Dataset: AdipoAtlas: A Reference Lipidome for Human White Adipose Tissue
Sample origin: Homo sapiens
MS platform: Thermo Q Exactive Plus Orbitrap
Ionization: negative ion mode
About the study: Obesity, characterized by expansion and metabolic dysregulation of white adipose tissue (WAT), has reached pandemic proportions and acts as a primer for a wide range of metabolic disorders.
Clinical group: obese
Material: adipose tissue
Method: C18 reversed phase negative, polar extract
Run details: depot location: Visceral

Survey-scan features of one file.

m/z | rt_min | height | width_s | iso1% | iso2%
232.914 | 9.54 | 1.5e5 | 86 | - | -
578.868 | 9.55 | 6.2e4 | 64 | - | -
442.894 | 9.56 | 1.2e5 | 77 | - | -
316.948 | 9.57 | 9.5e5 | 60 | - | -
138.860 | 9.57 | 1.3e5 | 248 | - | -
327.921 | 9.57 | 4.6e4 | 75 | - | -
640.838 | 9.57 | 4.5e4 | 56 | - | -
451.343 | 9.58 | 3.4e5 | 10 | 30 | 5
572.851 | 9.58 | 8.8e4 | 65 | - | -
170.833 | 9.58 | 5.6e4 | 32 | - | -
566.903 | 9.58 | 4.6e4 | 65 | - | -
296.951 | 9.58 | 4.1e4 | 65 | - | -
519.330 | 9.58 | 3.8e4 | 8 | - | -
469.912 | 9.58 | 3.6e4 | 65 | - | -
363.941 | 9.60 | 4.1e4 | 65 | - | -
294.953 | 9.60 | 2.5e5 | 78 | - | -
317.951 | 9.60 | 6.4e4 | 81 | - | -
512.878 | 9.60 | 3.6e4 | 67 | - | -
296.890 | 9.61 | 7.2e4 | 74 | - | -
352.912 | 9.61 | 6.6e4 | 74 | - | -
216.937 | 9.63 | 6.4e4 | 76 | - | -
370.886 | 9.64 | 6.6e4 | 75 | - | -
380.863 | 9.64 | 3.7e4 | 79 | - | -
288.936 | 9.66 | 1.2e5 | 76 | - | -
227.967 | 9.66 | 6.1e4 | 80 | - | -
385.938 | 9.66 | 4.2e4 | 76 | - | -
306.919 | 9.67 | 2.9e5 | 81 | 6 | 38
504.864 | 9.67 | 1.1e5 | 73 | - | -
598.854 | 9.67 | 6.6e4 | 64 | - | -
498.915 | 9.67 | 5.9e4 | 69 | - | -
463.895 | 9.67 | 3.6e4 | 65 | - | -
378.918 | 9.68 | 8.8e5 | 78 | - | -
238.931 | 9.68 | 2.8e5 | 86 | - | -
520.910 | 9.68 | 2.2e5 | 75 | - | -
368.889 | 9.68 | 1.9e5 | 76 | - | -
508.876 | 9.68 | 1.8e5 | 73 | - | -
166.924 | 9.68 | 9.9e4 | 436 | - | -
170.944 | 9.68 | 7.4e4 | 87 | - | -
604.871 | 9.68 | 4.1e4 | 65 | - | -
446.905 | 9.69 | 5.0e5 | 76 | - | -
